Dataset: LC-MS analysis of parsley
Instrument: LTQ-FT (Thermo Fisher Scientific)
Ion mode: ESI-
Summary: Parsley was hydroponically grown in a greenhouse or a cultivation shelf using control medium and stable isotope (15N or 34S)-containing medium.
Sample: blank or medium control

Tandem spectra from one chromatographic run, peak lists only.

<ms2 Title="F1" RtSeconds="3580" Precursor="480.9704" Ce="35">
<productMz>152.984 166.975 169.205 245.216 253.170 255.913 256.915 259.174 268.134 281.030 282.047 284.186 284.910 292.132 331.202 333.367 345.324 363.072 373.284 383.667 390.885 395.278 407.240 413.072 423.462 434.369 435.421 436.536 445.236 453.505 458.159 463.347 464.466</productMz>
<height>18 13 7 7 9 5 10 8 5 96 5 5 12 16 31 4 7 8 15 18 9 5 8 10 25 6 71 39 56 7 11 100 8</height>
</ms2>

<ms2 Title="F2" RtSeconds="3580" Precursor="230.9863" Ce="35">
<productMz>112.110 117.070 128.877 137.956 143.034 153.169 168.857 180.972 183.216 187.025 190.907 201.119 213.220 215.146</productMz>
<height>22 9 9 12 13 19 8 12 22 93 14 43 100 32</height>
</ms2>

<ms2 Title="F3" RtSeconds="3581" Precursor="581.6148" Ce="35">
<productMz>243.197 298.973 381.002 394.266 407.272 417.082 425.990 481.103 485.250 486.265 493.182 501.027 502.379 514.044 535.011 536.925 543.507 545.255 547.463 555.304 558.073 560.749 561.406 562.748 564.068</productMz>
<height>30 22 37 29 27 24 17 9 22 100 9 71 14 14 74 72 13 12 16 27 25 17 14 20 47</height>
</ms2>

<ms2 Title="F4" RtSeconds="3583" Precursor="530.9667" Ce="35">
<productMz>183.099 219.040 229.106 257.957 259.266 269.009 281.217 295.149 311.975 319.201 328.986 331.011 342.199 356.019 371.355 380.853 382.325 395.152 431.495 440.050 441.305 450.402 451.414 457.812 463.204 467.220 472.378 484.313 485.519 487.372 501.804 511.131 512.195 512.965 513.793 521.866</productMz>
<height>10 44 19 32 16 87 26 25 14 9 17 32 17 12 28 34 22 12 30 27 40 22 19 26 10 16 20 33 50 20 28 20 39 100 15 16</height>
</ms2>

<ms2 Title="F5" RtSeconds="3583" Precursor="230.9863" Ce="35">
<productMz>89.008 100.958 128.975 131.068 143.144 182.987 185.140 187.036 195.197 203.218 211.259 212.113 213.124 215.127 219.088</productMz>
<height>11 16 30 10 6 10 49 75 15 18 12 24 100 23 12</height>
</ms2>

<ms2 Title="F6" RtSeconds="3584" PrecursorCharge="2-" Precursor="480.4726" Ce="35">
<productMz>169.038 184.964 208.833 218.969 227.724 231.192 235.485 245.049 257.068 271.391 281.085 292.273 306.148 317.061 321.573 331.122 346.066 359.019 383.096 387.171 390.789 399.213 400.545 401.507 403.503 413.345 416.334 419.276 434.717 435.335 436.378 448.422 461.249 462.239 463.144 512.043</productMz>
<height>58 10 11 5 6 13 20 19 6 7 85 10 11 13 17 51 16 11 8 12 20 30 9 19 14 53 12 35 31 48 100 15 15 19 71 10</height>
</ms2>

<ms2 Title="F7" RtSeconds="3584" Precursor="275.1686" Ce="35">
<productMz>230.991 257.185 259.258</productMz>
<height>4 100 3</height>
</ms2>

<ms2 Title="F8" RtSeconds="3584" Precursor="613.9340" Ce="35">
<productMz>197.151 283.216 341.314 424.309 441.383 487.219 517.360 518.237 528.981 533.898 545.317 562.669 567.835 569.197 575.824 578.538 581.755 583.494 584.459 591.592 593.622 594.886 596.313 604.661 609.400</productMz>
<height>17 10 11 8 20 20 15 15 16 35 12 22 38 25 11 10 55 42 25 47 14 27 8 100 37</height>
</ms2>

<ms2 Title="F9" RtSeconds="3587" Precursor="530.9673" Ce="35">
<productMz>169.026 231.180 253.076 256.161 277.225 280.982 286.807 302.887 327.316 331.094 333.239 348.348 355.384 381.089 384.284 413.292 425.103 433.899 438.722 452.184 456.036 463.480 471.328 473.312 484.169 485.010 487.309 492.161 494.299 495.148 507.108 510.928 512.135 513.113 515.681 521.737</productMz>
<height>12 15 13 16 20 25 16 12 23 88 27 19 22 61 29 13 25 70 24 19 18 48 38 16 50 93 48 17 35 13 16 31 100 63 14 32</height>
</ms2>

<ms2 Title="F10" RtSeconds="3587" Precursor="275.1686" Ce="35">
<productMz>230.990 255.057 257.187 259.238</productMz>
<height>4 3 100 2</height>
</ms2>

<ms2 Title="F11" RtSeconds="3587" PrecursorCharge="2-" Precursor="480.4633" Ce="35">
<productMz>168.917 219.141 238.736 254.954 267.379 281.075 281.994 299.283 328.509 330.974 333.151 349.140 350.359 366.208 377.313 381.276 384.933 389.722 391.435 397.318 398.876 418.483 429.252 434.278 435.022 437.073 439.488 442.207 445.098 453.021 462.982 466.293</productMz>
<height>26 9 11 9 12 61 26 17 7 21 35 10 7 8 12 8 22 45 18 13 13 6 9 72 100 36 7 8 78 32 7 8</height>
</ms2>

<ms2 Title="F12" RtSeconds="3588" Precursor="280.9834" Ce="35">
<productMz>96.898 191.784 207.121 213.242 217.042 219.216 234.886 237.235 241.232 249.178 252.855 261.060 263.191 265.111 266.125</productMz>
<height>4 4 9 4 7 9 22 39 2 4 2 22 65 100 5</height>
</ms2>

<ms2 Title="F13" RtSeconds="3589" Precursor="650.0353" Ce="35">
<productMz>415.494 491.120 513.581 526.102 534.557 544.288 547.043 552.751 553.707 564.534 579.568 581.579 593.396 603.844 604.747 605.811 606.531 626.892 629.474 630.183 631.494 633.113</productMz>
<height>11 13 27 16 19 13 8 25 30 8 45 42 27 100 30 50 24 17 44 48 95 41</height>
</ms2>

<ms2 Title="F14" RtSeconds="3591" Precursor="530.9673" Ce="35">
<productMz>168.887 198.158 229.127 230.253 250.144 269.318 276.712 281.073 299.321 331.169 342.195 345.016 380.999 383.260 391.429 402.869 413.210 428.060 429.423 431.087 435.287 464.997 467.482 469.412 484.745 485.468 487.477 490.457 493.167 495.159 499.445 509.962 511.412 512.354 513.489 522.543</productMz>
<height>26 19 5 8 12 15 10 35 9 15 10 7 23 10 9 13 47 8 11 10 13 8 14 8 100 16 24 8 10 27 9 9 33 60 23 18</height>
</ms2>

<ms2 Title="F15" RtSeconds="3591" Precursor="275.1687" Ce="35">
<productMz>230.983 257.252 259.265</productMz>
<height>2 100 3</height>
</ms2>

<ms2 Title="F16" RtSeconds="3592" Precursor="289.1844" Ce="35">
<productMz>244.944 271.243 273.078</productMz>
<height>5 100 2</height>
</ms2>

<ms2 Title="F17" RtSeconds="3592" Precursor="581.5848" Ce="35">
<productMz>268.869 281.066 303.344 381.059 411.023 413.268 415.114 437.224 440.533 452.087 463.271 485.047 489.123 490.953 501.153 507.443 511.560 513.260 514.315 518.089 520.481 524.179 525.747 532.228 535.488 537.507 540.959 547.291 551.409 553.020 558.150 561.185 562.110 563.230 573.059</productMz>
<height>46 32 26 40 76 28 100 34 60 16 28 24 70 38 22 18 28 48 55 26 32 38 26 38 82 100 24 56 69 22 23 16 40 69 81</height>
</ms2>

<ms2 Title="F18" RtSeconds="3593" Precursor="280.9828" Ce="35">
<productMz>151.165 179.175 192.968 213.106 217.050 219.213 237.231 238.077 245.030 253.066 263.113 265.144</productMz>
<height>4 2 5 2 2 7 46 6 4 9 79 100</height>
</ms2>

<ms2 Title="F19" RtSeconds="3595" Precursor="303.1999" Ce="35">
<productMz>259.025 267.273 285.247</productMz>
<height>4 2 100</height>
</ms2>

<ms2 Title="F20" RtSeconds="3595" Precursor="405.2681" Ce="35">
<productMz>193.039 202.926 212.814 217.055 246.773 257.204 258.967 291.073 320.207 341.298 343.412 344.026 345.244 359.102 359.816 360.851 370.441 387.300 388.131 395.963</productMz>
<height>3 5 3 5 8 3 2 4 3 16 8 4 5 100 24 8 8 39 3 7</height>
</ms2>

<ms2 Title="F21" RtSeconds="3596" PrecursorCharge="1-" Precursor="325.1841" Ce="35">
<productMz>166.075 170.947 179.123 183.018 184.059 184.985 186.069 189.889 197.987 199.104 204.244 211.102 221.185 239.055 241.115 252.283 253.263 254.127 264.109 267.197 278.077 280.136 281.060 282.868 295.066 296.229 306.179 307.269 308.291</productMz>
<height>4 6 3 100 64 30 2 3 16 14 3 5 2 9 6 3 3 9 3 2 3 6 5 9 2 2 3 8 24</height>
</ms2>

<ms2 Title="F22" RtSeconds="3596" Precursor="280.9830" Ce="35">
<productMz>93.860 131.138 162.130 207.206 212.934 223.258 234.934 236.276 237.114 239.162 253.240 261.102 263.113 265.161</productMz>
<height>3 3 2 5 3 6 9 6 24 7 4 5 73 100</height>
</ms2>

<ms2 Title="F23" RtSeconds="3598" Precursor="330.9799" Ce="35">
<productMz>118.945 124.846 159.096 215.103 234.748 243.091 259.147 262.982 269.250 271.249 272.010 285.156 287.106 295.231 311.132 313.238 315.672</productMz>
<height>3 2 3 2 4 6 3 3 9 9 2 13 15 19 4 100 4</height>
</ms2>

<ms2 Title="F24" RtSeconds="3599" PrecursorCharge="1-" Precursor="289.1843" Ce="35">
<productMz>245.153 271.154 273.206</productMz>
<height>4 100 4</height>
</ms2>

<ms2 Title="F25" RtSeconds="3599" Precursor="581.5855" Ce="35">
<productMz>218.983 225.120 255.935 281.183 353.112 357.206 366.378 370.049 373.146 381.305 387.311 409.261 425.340 449.378 458.499 460.842 466.414 486.180 496.766 507.006 513.914 519.472 535.118 536.058 537.311 545.369 546.233 547.328 548.975 557.735 561.125 563.170 564.296 571.696 572.515</productMz>
<height>16 17 14 20 24 20 15 24 13 28 12 16 8 14 8 17 10 12 8 33 14 32 62 7 64 29 14 13 29 8 19 100 28 8 52</height>
</ms2>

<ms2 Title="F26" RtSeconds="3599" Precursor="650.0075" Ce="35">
<productMz>267.149 343.219 362.985 389.348 421.230 452.357 484.028 487.274 491.521 500.806 506.879 545.092 547.517 559.959 561.353 562.577 566.322 570.048 590.860 604.290 606.207 627.808 630.123 631.475</productMz>
<height>35 24 33 22 52 67 22 23 23 20 34 16 27 14 48 55 26 39 17 25 57 25 26 100</height>
</ms2>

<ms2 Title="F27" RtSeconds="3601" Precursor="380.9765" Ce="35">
<productMz>118.972 249.074 261.322 267.176 277.062 291.177 294.369 297.002 304.255 313.246 318.249 331.274 335.252 336.127 337.114 339.090 343.218 344.278 346.092 352.373 354.436 361.285 362.332 363.200 364.316</productMz>
<height>22 17 13 6 9 3 15 4 3 13 5 16 16 10 35 14 5 9 5 6 10 9 100 50 14</height>
</ms2>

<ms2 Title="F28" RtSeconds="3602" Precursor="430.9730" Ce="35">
<productMz>168.993 185.165 186.155 213.202 225.264 231.233 257.273 273.758 280.969 292.799 299.254 311.193 313.379 315.385 324.137 331.048 335.353 356.199 362.246 365.312 371.024 373.232 376.187 385.247 386.308 387.275 389.380 390.973 392.251 393.679 395.204 400.488 403.161 411.131 412.261 413.040</productMz>
<height>59 9 8 10 15 12 10 8 100 5 4 14 5 5 5 6 6 10 10 10 22 9 10 77 7 15 13 6 4 4 7 3 13 22 49 19</height>
</ms2>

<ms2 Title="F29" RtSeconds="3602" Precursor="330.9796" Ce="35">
<productMz>180.920 215.075 217.043 229.140 235.168 251.152 269.177 271.307 283.983 285.069 287.254 288.057 289.022 295.157 310.035 313.332</productMz>
<height>2 4 4 3 13 3 4 7 5 6 13 3 3 8 3 100</height>
</ms2>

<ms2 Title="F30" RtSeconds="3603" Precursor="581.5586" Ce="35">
<productMz>191.125 261.105 267.881 281.182 313.216 330.888 363.276 365.286 375.116 450.251 470.115 484.742 485.354 494.376 501.355 506.842 523.218 534.982 535.836 537.193 538.014 545.202 558.523 560.874 564.169</productMz>
<height>6 15 26 6 20 13 9 9 10 11 6 11 13 7 34 9 21 100 17 12 14 28 12 30 18</height>
</ms2>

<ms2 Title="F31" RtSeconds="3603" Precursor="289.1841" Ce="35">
<productMz>227.282 271.162 273.243</productMz>
<height>2 100 3</height>
</ms2>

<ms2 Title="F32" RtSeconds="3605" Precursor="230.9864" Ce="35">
<productMz>90.906 125.165 150.992 157.094 169.155 170.197 171.109 185.190 186.993 203.114 203.978 210.830 212.261 213.178 214.112</productMz>
<height>24 25 7 11 71 20 73 43 69 34 16 13 33 100 18</height>
</ms2>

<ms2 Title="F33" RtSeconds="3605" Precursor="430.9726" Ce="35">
<productMz>169.028 199.023 200.931 218.998 224.078 225.276 233.138 243.135 255.176 270.966 281.105 295.112 297.263 316.966 339.664 355.347 357.082 367.410 369.436 371.237 372.410 373.049 382.294 384.704 385.305 386.116 387.184 392.106 393.824 400.002 402.173 403.126 411.152 412.120 413.200 429.321</productMz>
<height>79 9 11 19 18 8 36 10 18 23 70 12 10 8 9 14 60 15 13 32 25 18 23 74 100 13 47 24 8 13 10 16 30 63 92 10</height>
</ms2>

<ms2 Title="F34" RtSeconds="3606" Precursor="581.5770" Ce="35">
<productMz>269.170 281.025 331.294 350.224 351.795 353.232 356.225 359.437 381.013 382.027 394.173 462.360 465.101 468.044 471.495 475.063 489.161 489.843 501.226 502.597 514.329 517.832 520.848 522.977 535.296 536.106 537.424 544.919 550.306 556.338 559.964 560.944 563.174 563.829 572.906</productMz>
<height>19 21 21 24 17 38 25 25 64 63 16 41 35 36 19 19 46 33 23 27 21 30 18 30 82 14 100 36 34 62 49 39 47 40 93</height>
</ms2>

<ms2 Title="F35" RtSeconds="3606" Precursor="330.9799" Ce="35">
<productMz>180.949 201.096 212.981 234.990 241.032 269.320 270.176 271.328 272.265 285.086 286.889 294.689 295.344 297.335 303.307 310.700 312.090 313.275 314.281 315.260</productMz>
<height>7 5 3 15 5 15 3 7 2 16 3 3 8 3 8 3 11 100 3 3</height>
</ms2>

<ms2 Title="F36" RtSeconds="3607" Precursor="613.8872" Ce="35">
<productMz>238.930 327.348 387.295 391.359 406.931 424.322 446.453 447.323 482.361 483.191 490.097 499.539 517.318 521.529 524.853 529.506 534.580 545.709 553.345 556.037 567.519 569.272 572.270 577.342 581.085 586.247 593.124 594.377 596.216 597.584</productMz>
<height>21 17 35 30 86 29 19 24 23 36 26 25 19 12 38 27 44 19 74 32 100 23 23 18 66 38 84 35 20 28</height>
</ms2>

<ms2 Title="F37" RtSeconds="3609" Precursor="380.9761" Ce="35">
<productMz>119.107 122.961 128.917 169.120 211.075 221.753 231.036 234.995 279.101 283.156 290.933 294.319 299.230 300.327 306.731 312.179 313.140 316.279 319.308 321.390 323.280 335.307 336.230 339.108 344.309 345.245 353.243 361.065 362.336 363.132 365.897 368.901 376.104</productMz>
<height>8 5 7 6 8 17 38 12 11 14 19 18 10 10 13 11 40 28 5 15 6 15 7 6 24 32 31 20 71 100 6 8 10</height>
</ms2>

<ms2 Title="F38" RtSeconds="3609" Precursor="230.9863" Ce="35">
<productMz>125.093 129.094 143.016 159.059 169.166 170.188 185.073 187.102 188.949 203.085 213.027</productMz>
<height>3 5 4 5 10 5 4 53 9 5 100</height>
</ms2>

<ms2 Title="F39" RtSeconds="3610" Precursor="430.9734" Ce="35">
<productMz>169.048 185.147 231.214 243.295 257.211 281.028 297.358 301.986 317.143 328.134 340.936 345.136 356.368 360.367 366.055 366.970 368.372 369.061 370.349 371.068 384.345 385.133 386.182 387.261 389.340 392.090 393.347 394.209 395.162 397.263 400.820 411.687 412.457 413.375 415.170 422.402</productMz>
<height>96 24 9 11 17 100 16 18 16 9 12 10 16 25 9 13 18 18 32 40 11 47 22 71 8 19 12 30 58 8 15 25 79 62 12 11</height>
</ms2>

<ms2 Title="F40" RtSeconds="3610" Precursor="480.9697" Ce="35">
<productMz>169.024 170.144 194.796 237.003 245.060 281.055 328.799 330.978 332.101 337.053 339.274 349.108 380.351 381.077 393.114 406.171 412.799 418.961 421.054 423.310 424.462 433.140 434.437 435.299 437.178 444.270 445.394 446.140 447.473 460.927 462.537 463.308</productMz>
<height>100 30 11 12 39 17 36 36 13 51 10 9 18 27 22 26 41 39 41 14 44 10 36 59 98 20 99 23 23 18 28 12</height>
</ms2>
